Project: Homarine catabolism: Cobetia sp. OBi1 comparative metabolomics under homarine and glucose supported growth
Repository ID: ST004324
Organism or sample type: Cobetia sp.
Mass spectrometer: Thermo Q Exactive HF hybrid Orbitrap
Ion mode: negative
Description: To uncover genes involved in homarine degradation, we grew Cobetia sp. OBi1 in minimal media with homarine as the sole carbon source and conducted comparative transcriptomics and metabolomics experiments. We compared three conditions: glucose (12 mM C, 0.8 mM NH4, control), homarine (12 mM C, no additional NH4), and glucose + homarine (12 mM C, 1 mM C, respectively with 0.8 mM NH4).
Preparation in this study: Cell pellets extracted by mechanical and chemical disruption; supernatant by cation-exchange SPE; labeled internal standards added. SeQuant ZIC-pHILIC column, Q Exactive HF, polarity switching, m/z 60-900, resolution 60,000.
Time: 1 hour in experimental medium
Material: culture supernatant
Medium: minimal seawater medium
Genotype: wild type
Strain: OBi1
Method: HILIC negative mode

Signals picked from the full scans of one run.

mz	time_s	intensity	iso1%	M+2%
61.017	68	1.0e5	-	-
227.258	69	1.2e5	-	-
248.582	69	1.1e5	-	-
292.192	69	1.0e5	-	-
119.024	70	8.0e4	-	-
211.063	70	6.6e4	-	-
89.023	71	1.4e5	-	-
340.204	71	5.9e4	-	-
411.057	72	3.8e5	-	-
313.931	72	1.1e5	-	-
475.191	72	1.5e5	-	-
489.035	73	9.3e4	-	-
235.954	74	2.1e5	-	-
80.011	74	1.0e5	-	-
154.947	75	3.2e5	-	-
120.056	76	4.7e5	-	-
68.013	76	4.5e5	-	-
105.045	76	3.6e5	-	-
82.029	76	3.3e5	-	-
134.035	76	2.6e5	-	-
96.056	76	2.0e5	-	-
93.008	76	1.8e5	-	-
111.019	76	1.4e5	-	-
125.035	76	1.3e5	-	-
74.024	76	1.0e5	-	-
200.997	76	6.0e4	-	-
163.062	77	4.9e5	-	-
136.051	77	4.7e5	-	-
150.066	77	3.7e5	-	-
227.250	77	1.2e5	-	-
112.039	77	9.3e4	-	-
172.007	77	8.1e4	-	-
195.906	78	9.1e4	-	-
206.163	79	1.4e5	-	-
249.970	79	1.2e5	-	-
448.180	79	1.1e5	-	-
114.935	80	7.7e4	-	-
281.249	80	7.0e4	-	-
130.040	81	5.4e5	-	-
123.055	81	5.4e5	-	-
111.055	81	5.0e5	-	-
118.040	81	4.6e5	-	-
122.035	81	4.5e5	-	-
82.029	81	4.3e5	-	-
171.067	81	4.2e5	-	-
95.024	81	4.0e5	-	-
157.051	81	3.9e5	-	-
150.066	81	3.8e5	-	-
97.040	81	3.7e5	-	-
107.024	81	3.5e5	-	-
67.029	81	3.2e5	-	-
94.029	81	1.6e5	-	-
216.089	81	1.2e5	-	-
173.957	81	9.7e4	-	-
238.128	81	8.5e4	-	-
265.149	83	6.2e4	-	-
379.069	84	8.9e4	-	-
100.003	84	6.6e4	-	-
393.081	85	3.2e5	28	-
239.068	85	2.7e5	-	-
238.072	85	2.0e5	-	-
421.112	85	9.5e4	-	-
327.090	85	1.7e5	-	-
236.096	85	1.5e5	-	-
265.160	86	2.9e5	-	-
252.088	86	1.9e5	-	-
309.171	86	1.6e5	-	-
224.056	86	1.4e5	-	-
207.139	86	1.1e5	-	-
165.040	86	9.9e4	-	-
236.105	86	8.4e4	-	-
120.056	87	4.8e5	-	-
123.055	87	4.3e5	-	-
111.055	87	4.1e5	-	-
81.045	87	4.1e5	-	-
136.051	87	4.1e5	-	-
105.045	87	4.0e5	-	-
163.062	87	4.0e5	-	-
171.067	87	3.6e5	-	-
121.051	87	3.6e5	-	-
68.013	87	3.4e5	-	-
110.035	87	3.3e5	-	-
130.040	87	3.3e5	-	-
148.051	87	3.2e5	-	-
253.145	87	3.1e5	-	-
157.051	87	3.1e5	-	-
281.140	87	2.9e5	-	-
82.029	87	2.7e5	-	-
147.067	87	2.7e5	-	-
134.035	87	2.6e5	-	-
124.051	87	2.6e5	-	-
173.083	87	2.4e5	-	-
277.145	87	2.4e5	-	-
95.024	87	2.2e5	-	-
162.067	87	2.1e5	-	-
122.035	87	2.0e5	-	-
295.098	87	2.0e5	-	-
138.066	87	2.0e5	-	-
316.908	87	1.9e5	-	-
318.905	87	1.8e5	-	-
